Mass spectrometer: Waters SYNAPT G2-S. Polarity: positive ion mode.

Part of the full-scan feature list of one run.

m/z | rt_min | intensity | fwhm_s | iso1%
472.608 | 5.63 | 2.2e2 | 6 | -
385.058 | 5.64 | 1.5e2 | 6 | -
161.109 | 5.64 | 1.4e2 | 6 | -
157.148 | 5.64 | 1.2e2 | 5 | -
472.614 | 5.65 | 2.4e2 | 7 | -
128.968 | 5.65 | 2.1e2 | 9 | -
111.106 | 5.68 | 4.5e2 | 4 | -
419.576 | 5.68 | 3.8e2 | 3 | -
429.033 | 5.68 | 2.2e2 | 6 | -
214.964 | 5.69 | 4.2e2 | 11 | -
836.095 | 5.69 | 3.9e2 | 7 | -
403.529 | 5.69 | 1.7e2 | 7 | -
341.089 | 5.69 | 1.1e2 | 6 | -
157.988 | 5.69 | 1.6e2 | 11 | -
198.171 | 5.70 | 4.0e2 | 5 | -
380.115 | 5.70 | 1.2e2 | 7 | -
157.057 | 5.72 | 3.3e2 | 6 | -
129.117 | 5.73 | 1.5e2 | 14 | -
85.011 | 5.74 | 2.0e2 | 3 | -
159.075 | 5.74 | 1.3e2 | 8 | -
836.082 | 5.74 | 1.1e2 | 4 | -
139.139 | 5.75 | 3.9e2 | 8 | -
195.135 | 5.76 | 1.2e2 | 7 | -
513.600 | 5.76 | 1.2e2 | 6 | -
283.180 | 5.77 | 4.3e2 | 7 | -
447.162 | 5.77 | 2.9e2 | 2 | -
101.023 | 5.77 | 1.6e2 | 6 | -
130.949 | 5.77 | 8.1e1 | 4 | -
170.142 | 5.77 | 3.6e2 | 3 | -
305.161 | 5.77 | 2.5e2 | 7 | -
177.140 | 5.77 | 2.1e2 | 9 | -
838.105 | 5.78 | 3.3e2 | 4 | -
433.582 | 5.78 | 2.4e2 | 6 | -
687.608 | 5.78 | 1.8e2 | 9 | -
305.158 | 5.79 | 3.5e2 | 6 | -
154.136 | 5.79 | 3.3e2 | 6 | -
348.069 | 5.79 | 2.9e2 | 13 | -
759.191 | 5.79 | 1.7e2 | 4 | -
159.071 | 5.79 | 1.5e2 | 3 | -
133.100 | 5.79 | 1.5e2 | 7 | -
